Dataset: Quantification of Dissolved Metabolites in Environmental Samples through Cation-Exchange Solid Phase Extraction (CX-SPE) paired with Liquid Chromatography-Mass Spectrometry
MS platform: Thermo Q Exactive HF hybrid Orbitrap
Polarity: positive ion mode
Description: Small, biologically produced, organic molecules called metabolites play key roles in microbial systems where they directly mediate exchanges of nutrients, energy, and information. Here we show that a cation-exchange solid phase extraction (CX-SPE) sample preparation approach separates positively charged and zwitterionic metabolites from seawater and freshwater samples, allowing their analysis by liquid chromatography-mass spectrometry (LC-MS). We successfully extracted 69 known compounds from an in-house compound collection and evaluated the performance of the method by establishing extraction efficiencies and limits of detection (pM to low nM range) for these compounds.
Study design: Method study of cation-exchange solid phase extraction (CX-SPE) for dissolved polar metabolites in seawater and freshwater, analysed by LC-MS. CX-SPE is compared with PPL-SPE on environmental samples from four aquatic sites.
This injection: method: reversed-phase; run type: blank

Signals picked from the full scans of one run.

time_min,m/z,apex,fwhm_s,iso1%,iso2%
5.94,102.041,5.5e4,5,-,-
5.95,373.111,1.1e5,3,-,-
5.95,222.541,5.9e4,6,-,-
5.95,114.039,8.8e4,27,-,-
5.95,155.991,6.6e4,285,-,-
5.96,160.577,3.9e4,10,-,-
5.98,285.131,4.3e4,7,-,-
5.98,117.139,4.0e4,156,-,-
6.00,220.133,8.3e4,3,-,-
6.00,213.925,3.9e4,7,-,-
6.02,233.111,4.3e4,40,-,-
6.03,183.989,6.8e4,2,-,-
6.03,167.549,1.7e5,11,-,-
6.04,145.044,4.0e4,9,-,-
6.05,181.072,4.6e4,9,-,-
6.05,175.076,1.1e5,4,-,-
6.07,156.991,1.5e5,28,-,-
6.07,466.078,5.7e4,13,-,-
6.07,374.160,5.1e4,6,38,-
6.07,168.050,3.8e4,26,-,-
6.08,167.107,2.6e5,4,9,-
6.09,121.102,7.6e4,4,-,-
6.09,102.092,1.8e5,6,-,-
6.09,215.128,8.4e4,3,-,-
6.10,187.133,7.9e4,3,-,-
6.10,133.101,4.2e4,5,-,-
6.10,209.115,4.1e4,3,-,-
6.10,154.070,4.0e4,2,-,-
6.10,123.117,5.0e4,5,-,-
6.11,127.112,7.6e4,4,-,-
6.11,189.065,4.4e4,29,-,-
6.13,102.092,1.9e5,19,-,-
6.13,315.158,5.6e4,2,-,-
6.13,186.019,5.5e4,96,-,-
6.14,183.989,7.7e4,5,-,-
6.14,221.017,6.9e4,232,-,-
6.14,114.559,4.4e4,10,-,-
6.15,102.028,5.8e4,3,-,-
6.15,239.984,4.4e4,76,-,-
6.17,222.537,5.4e4,5,-,-
